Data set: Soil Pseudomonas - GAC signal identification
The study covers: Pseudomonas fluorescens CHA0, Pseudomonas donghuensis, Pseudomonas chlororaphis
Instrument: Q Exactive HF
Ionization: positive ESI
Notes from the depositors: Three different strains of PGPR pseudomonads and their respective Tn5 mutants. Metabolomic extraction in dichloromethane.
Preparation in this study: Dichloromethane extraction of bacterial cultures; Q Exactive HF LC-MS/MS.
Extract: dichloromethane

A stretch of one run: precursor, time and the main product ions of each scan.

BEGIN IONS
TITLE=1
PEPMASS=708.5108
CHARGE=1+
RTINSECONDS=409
57.0705 11
289.0975 7
345.1600 16
383.1400 7
401.2214 4
439.2026 23
495.2651 53
551.3277 100
607.3905 62
663.4532 45
END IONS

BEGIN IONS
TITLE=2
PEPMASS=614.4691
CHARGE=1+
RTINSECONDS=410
57.0705 12
74.0969 100
130.9823 3
204.7764 4
303.3232 7
317.1294 9
373.1937 23
429.2540 50
485.3167 29
541.3786 9
END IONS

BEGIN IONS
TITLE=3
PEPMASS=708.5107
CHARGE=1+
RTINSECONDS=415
57.0706 14
74.0970 13
157.1857 4
220.1754 14
232.1174 4
289.0990 6
310.2414 4
345.1606 12
383.1403 13
396.2254 4
439.2027 23
495.2646 49
551.2362 8
551.3271 100
607.3901 53
663.4522 33
END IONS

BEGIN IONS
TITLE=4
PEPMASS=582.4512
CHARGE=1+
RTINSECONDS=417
57.0705 34
74.0969 100
237.0923 7
293.1518 6
303.3120 8
303.3444 6
349.2169 23
353.2111 19
367.2255 16
368.2319 21
END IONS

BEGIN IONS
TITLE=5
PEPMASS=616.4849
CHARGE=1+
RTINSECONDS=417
57.0704 15
57.9881 5
74.0970 100
95.1291 5
103.9464 5
121.8414 5
211.9573 5
225.0756 7
319.1455 13
348.2664 5
352.3993 5
364.9985 5
375.2059 30
431.2125 5
431.2717 55
487.3332 23
END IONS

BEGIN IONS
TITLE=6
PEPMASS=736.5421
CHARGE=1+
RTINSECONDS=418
57.0705 16
74.0969 100
345.1593 4
383.1395 4
439.2023 10
495.2650 18
551.3278 32
607.3909 17
663.4535 14
END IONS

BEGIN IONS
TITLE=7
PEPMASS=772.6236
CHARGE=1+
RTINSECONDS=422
57.0704 31
74.0970 100
108.0832 6
210.9544 6
239.1049 16
295.1684 32
351.2310 9
393.2782 6
406.9349 6
531.3419 19
587.4075 18
610.0190 6
612.5342 6
692.1988 6
END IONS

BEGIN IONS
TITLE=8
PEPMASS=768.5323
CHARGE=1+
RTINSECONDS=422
57.0705 20
74.0969 100
151.1112 11
166.0406 6
193.1587 9
216.1264 6
225.0503 8
251.0460 19
267.9471 6
294.7227 5
306.6700 5
307.1096 26
363.1711 32
419.2328 13
733.1866 6
END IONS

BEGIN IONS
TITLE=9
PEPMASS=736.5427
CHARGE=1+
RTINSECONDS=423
57.0705 16
74.0969 100
383.1401 5
439.2026 9
495.2651 14
551.3279 17
607.3889 11
663.4528 7
END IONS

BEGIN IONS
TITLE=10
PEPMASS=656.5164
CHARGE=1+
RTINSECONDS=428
57.0704 19
74.0970 100
225.0259 8
233.8121 5
389.2975 5
415.2388 19
471.3014 39
527.3655 67
583.4205 20
END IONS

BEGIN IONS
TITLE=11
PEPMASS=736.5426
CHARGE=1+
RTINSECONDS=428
57.0705 16
74.0970 100
327.0784 3
383.1415 6
439.2043 9
495.2661 12
551.3286 12
607.3936 6
663.4550 4
END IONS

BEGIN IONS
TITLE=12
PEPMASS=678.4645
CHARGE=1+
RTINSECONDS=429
57.0707 14
63.9191 6
74.0970 100
303.3314 15
362.9930 5
381.1222 6
437.1837 6
549.3146 6
END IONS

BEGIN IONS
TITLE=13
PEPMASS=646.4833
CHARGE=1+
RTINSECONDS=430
57.0705 40
74.0970 100
97.0777 4
121.8381 4
225.0397 7
377.2053 6
403.9478 4
433.2726 17
484.2780 5
END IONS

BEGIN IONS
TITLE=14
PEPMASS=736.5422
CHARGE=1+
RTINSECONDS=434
57.0706 12
74.0970 100
327.0771 4
383.1406 5
439.2036 7
495.2652 12
551.3273 12
607.3909 8
663.4472 4
END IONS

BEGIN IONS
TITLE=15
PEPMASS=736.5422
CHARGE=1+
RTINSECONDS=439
57.0705 16
74.0969 100
327.0770 5
383.1411 7
439.2034 9
495.2661 13
551.3268 12
607.3917 7
END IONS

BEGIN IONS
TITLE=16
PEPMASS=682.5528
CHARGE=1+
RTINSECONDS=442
57.0705 15
74.0969 100
159.0202 11
215.0827 16
219.8571 6
271.1458 3
END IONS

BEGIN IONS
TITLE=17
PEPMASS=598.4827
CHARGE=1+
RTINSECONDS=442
57.0705 29
74.0969 100
237.0905 7
255.1003 3
293.1526 7
349.2156 21
353.2099 18
367.2261 13
368.2341 18
END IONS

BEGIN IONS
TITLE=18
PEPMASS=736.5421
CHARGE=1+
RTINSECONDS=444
57.0705 15
74.0969 100
327.0778 4
383.1403 8
439.2019 11
495.2632 12
551.3271 7
607.3873 4
END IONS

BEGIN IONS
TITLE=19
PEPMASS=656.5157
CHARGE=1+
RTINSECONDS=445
57.0706 18
69.0701 4
74.0970 85
223.7494 4
223.7713 4
265.1330 3
339.2064 4
359.1770 19
415.2383 40
471.3017 100
471.3789 4
527.3637 49
583.4277 21
END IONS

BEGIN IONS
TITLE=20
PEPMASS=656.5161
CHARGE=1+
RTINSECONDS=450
57.0705 18
62.0107 4
69.0706 8
74.0970 100
83.9220 4
166.8230 4
303.3345 8
359.1755 11
415.2389 20
471.3010 36
527.3636 26
583.4275 10
END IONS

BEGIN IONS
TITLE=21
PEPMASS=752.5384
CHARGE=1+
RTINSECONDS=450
57.0705 13
74.0969 100
225.0344 3
399.1313 3
511.2606 9
567.3196 7
695.3452 8
711.3788 40
END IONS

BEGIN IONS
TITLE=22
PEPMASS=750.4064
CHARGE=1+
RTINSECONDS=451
74.0971 10
223.7605 5
471.1524 3
487.1785 5
693.3486 20
709.3798 100
END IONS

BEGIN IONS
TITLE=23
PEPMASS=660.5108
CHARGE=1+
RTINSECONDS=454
57.0705 13
74.0969 100
251.0467 12
307.1090 15
363.1714 23
419.2330 8
END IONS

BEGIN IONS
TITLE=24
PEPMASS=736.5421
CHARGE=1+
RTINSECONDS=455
57.0705 12
74.0969 100
327.0768 3
383.1411 5
439.2021 9
495.2648 11
551.3288 8
607.3901 4
END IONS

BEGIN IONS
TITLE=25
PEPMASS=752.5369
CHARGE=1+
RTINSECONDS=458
57.0705 15
72.0885 4
74.0969 100
223.1296 8
343.0709 5
399.1337 8
455.1977 11
567.3217 6
701.2352 5
711.3781 21
END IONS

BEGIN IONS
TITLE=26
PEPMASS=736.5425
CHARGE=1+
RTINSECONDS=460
57.0705 15
74.0969 100
383.1402 8
439.2036 14
495.2651 23
551.3271 12
607.3906 7
END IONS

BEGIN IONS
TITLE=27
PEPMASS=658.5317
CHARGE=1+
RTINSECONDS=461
57.0704 17
74.0969 100
120.0494 4
223.7661 4
353.6534 3
361.1916 20
417.2554 29
473.3175 60
529.3812 28
585.4413 9
END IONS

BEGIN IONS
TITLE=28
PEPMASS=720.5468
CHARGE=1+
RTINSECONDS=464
57.0705 16
74.0970 100
329.1664 4
367.1458 4
385.2288 9
423.2064 18
479.2706 32
535.3334 91
591.3947 41
647.4559 9
END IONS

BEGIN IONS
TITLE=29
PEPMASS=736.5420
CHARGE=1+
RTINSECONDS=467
57.0706 16
74.0969 100
223.7726 6
327.0759 4
383.1390 8
439.2041 12
495.2657 13
551.3254 9
607.3840 7
END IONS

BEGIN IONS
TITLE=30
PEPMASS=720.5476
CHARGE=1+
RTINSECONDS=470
57.0704 15
74.0969 92
385.2289 9
423.2107 12
479.2709 30
535.2394 4
535.3332 100
591.3947 42
647.4572 14
END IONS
